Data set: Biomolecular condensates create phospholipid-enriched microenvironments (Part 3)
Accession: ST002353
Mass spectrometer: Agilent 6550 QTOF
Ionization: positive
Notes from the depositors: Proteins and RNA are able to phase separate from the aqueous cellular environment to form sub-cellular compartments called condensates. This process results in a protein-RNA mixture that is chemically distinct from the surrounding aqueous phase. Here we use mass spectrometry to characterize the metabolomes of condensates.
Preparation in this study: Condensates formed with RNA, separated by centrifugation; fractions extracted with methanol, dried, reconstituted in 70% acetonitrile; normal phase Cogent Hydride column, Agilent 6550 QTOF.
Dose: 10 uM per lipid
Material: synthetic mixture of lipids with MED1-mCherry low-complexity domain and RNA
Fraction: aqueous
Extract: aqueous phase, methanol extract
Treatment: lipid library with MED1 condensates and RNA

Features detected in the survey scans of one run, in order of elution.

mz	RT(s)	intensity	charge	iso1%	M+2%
363.321	1047	1.9e3	-	-	-
748.010	1048	1.1e4	-	-	-
355.330	1048	3.5e3	-	-	-
257.182	1048	3.1e3	-	-	-
607.902	1048	1.9e3	-	-	-
242.219	1048	1.6e3	-	-	-
368.995	1049	1.6e4	1	22	-
365.996	1049	8.0e3	-	-	-
329.244	1049	6.6e3	-	-	-
324.003	1049	5.6e3	-	-	-
65.018	1049	3.4e3	-	-	-
712.993	1049	3.1e3	-	-	-
521.960	1049	2.9e3	-	-	-
726.028	1050	1.2e4	-	-	-
387.978	1050	5.4e3	-	-	-
307.193	1050	4.5e3	-	-	-
343.229	1050	2.9e3	-	-	-
197.118	1050	1.9e3	-	-	-
173.089	1051	3.5e3	-	-	-
198.984	1051	3.2e3	-	-	-
457.358	1051	2.5e3	-	-	-
328.289	1051	2.0e3	-	-	-
257.075	1051	2.0e3	-	-	-
201.113	1051	2.0e3	-	-	-
391.978	1052	2.9e3	-	-	-
212.175	1052	2.5e3	-	-	-
401.337	1052	2.3e3	-	-	-
324.189	1052	1.7e3	-	-	-
507.943	1053	1.8e4	1	26	-
769.992	1053	6.8e3	1	34	-
427.286	1053	2.1e3	-	-	-
331.152	1053	1.8e3	-	-	-
235.170	1055	7.5e3	-	-	-
299.236	1055	6.5e3	-	-	-
367.222	1055	3.3e3	-	-	-
339.326	1055	2.3e3	-	-	-
349.305	1055	1.7e3	-	-	-
221.149	1056	4.4e3	-	-	-
225.185	1056	2.3e3	-	-	-
252.161	1056	2.2e3	-	-	-
342.015	1056	2.1e3	-	-	-
169.123	1056	1.8e3	-	-	-
471.977	1057	6.6e3	-	-	-
167.079	1057	6.5e3	-	-	-
419.313	1057	1.9e3	-	-	-
740.064	1058	5.0e3	-	-	-
300.253	1058	3.0e3	-	-	-
367.259	1058	2.9e3	-	-	-
303.157	1058	2.8e3	-	-	-
243.162	1058	2.3e3	-	-	-
265.213	1058	2.1e3	-	-	-
529.925	1059	5.5e3	-	-	-
339.290	1059	2.8e3	-	-	-
370.333	1059	2.6e3	-	-	-
589.947	1059	2.4e3	-	-	-
520.833	1059	2.1e3	-	-	-
237.185	1059	2.1e3	-	-	-
217.105	1060	3.8e3	-	-	-
155.079	1060	2.4e3	-	-	-
404.869	1061	2.4e3	-	-	-
261.144	1061	2.4e3	-	-	-
183.101	1061	2.0e3	-	-	-
257.952	1061	1.9e3	-	-	-
133.097	1062	1.1e4	-	-	-
299.233	1062	5.5e3	-	-	-
207.136	1062	2.5e3	-	-	-
607.903	1062	2.1e3	-	-	-
276.178	1062	2.1e3	-	-	-
426.292	1063	7.5e3	1	31	-
333.168	1063	5.2e3	-	-	-
333.185	1064	5.6e3	-	-	-
316.171	1064	4.9e3	-	-	-
611.926	1064	3.1e3	-	-	-
381.165	1065	8.3e3	-	-	-
177.014	1065	7.7e3	-	-	-
316.185	1065	4.9e3	-	-	-
413.370	1065	2.7e3	-	-	-
242.007	1065	2.6e3	-	-	-
547.000	1065	2.0e3	-	-	-
1075.115	1065	2.0e3	-	-	-
577.975	1065	1.9e3	-	-	-
285.214	1066	5.9e3	-	-	-
141.091	1066	2.3e3	-	-	-
616.986	1066	2.1e3	-	-	-
252.984	1066	2.0e3	-	-	-
366.997	1067	1.5e4	-	-	-
148.116	1067	3.7e3	-	-	-
256.999	1067	3.4e3	-	-	-
109.101	1067	2.8e3	-	-	-
201.149	1067	2.5e3	-	-	-
665.012	1067	2.3e3	-	-	-
154.048	1067	2.1e3	-	-	-
430.920	1067	1.8e3	-	-	-
291.157	1067	1.8e3	-	-	-
187.999	1068	2.7e4	-	-	-
457.042	1068	7.7e3	-	-	-
321.240	1068	5.6e3	-	-	-
305.209	1068	4.0e3	-	-	-
106.997	1068	3.9e3	-	-	-
687.132	1068	3.8e3	-	-	-
